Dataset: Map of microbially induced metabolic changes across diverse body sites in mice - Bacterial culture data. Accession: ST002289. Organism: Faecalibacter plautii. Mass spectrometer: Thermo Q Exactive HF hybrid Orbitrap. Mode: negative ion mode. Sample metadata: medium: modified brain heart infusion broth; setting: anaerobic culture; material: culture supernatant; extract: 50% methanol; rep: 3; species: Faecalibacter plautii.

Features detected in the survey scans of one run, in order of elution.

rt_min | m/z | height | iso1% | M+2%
6.74 | 429.197 | 2.7e4 | - | -
6.74 | 350.764 | 2.6e4 | - | -
6.74 | 230.809 | 2.2e4 | - | -
6.74 | 310.000 | 2.1e4 | - | -
6.74 | 470.674 | 2.1e4 | - | -
6.74 | 468.677 | 2.0e4 | - | -
6.74 | 92.935 | 1.7e4 | - | -
6.74 | 176.888 | 1.4e4 | - | -
6.74 | 414.713 | 1.4e4 | - | -
6.74 | 328.113 | 1.4e4 | - | -
6.74 | 368.734 | 1.3e4 | - | -
6.74 | 164.875 | 1.3e4 | - | -
6.74 | 455.860 | 1.3e4 | - | -
6.74 | 396.004 | 1.2e4 | - | -
6.74 | 382.027 | 1.2e4 | - | -
6.74 | 426.693 | 1.2e4 | - | -
6.74 | 94.932 | 1.1e4 | - | -
6.75 | 120.927 | 6.2e4 | - | -
6.75 | 82.972 | 4.5e4 | - | -
6.75 | 147.044 | 2.2e4 | - | -
6.75 | 493.950 | 1.7e4 | - | -
6.75 | 498.636 | 1.6e4 | - | -
6.75 | 83.025 | 1.1e4 | - | -
6.75 | 692.479 | 1.1e4 | - | -
6.76 | 289.943 | 6.5e4 | - | -
6.76 | 291.940 | 3.9e4 | - | -
6.76 | 215.867 | 2.9e4 | - | -
6.76 | 204.042 | 2.7e4 | - | -
6.76 | 248.032 | 2.6e4 | - | -
6.76 | 324.911 | 2.5e4 | - | -
6.76 | 92.924 | 2.1e4 | - | -
6.76 | 326.909 | 2.0e4 | - | -
6.76 | 94.920 | 1.3e4 | - | -
6.77 | 222.867 | 6.7e4 | - | -
6.77 | 380.030 | 5.7e4 | - | -
6.77 | 236.844 | 5.0e4 | - | -
6.77 | 183.847 | 4.1e4 | - | -
6.77 | 300.045 | 3.3e4 | - | -
6.77 | 562.586 | 3.3e4 | - | -
6.77 | 296.064 | 3.1e4 | - | -
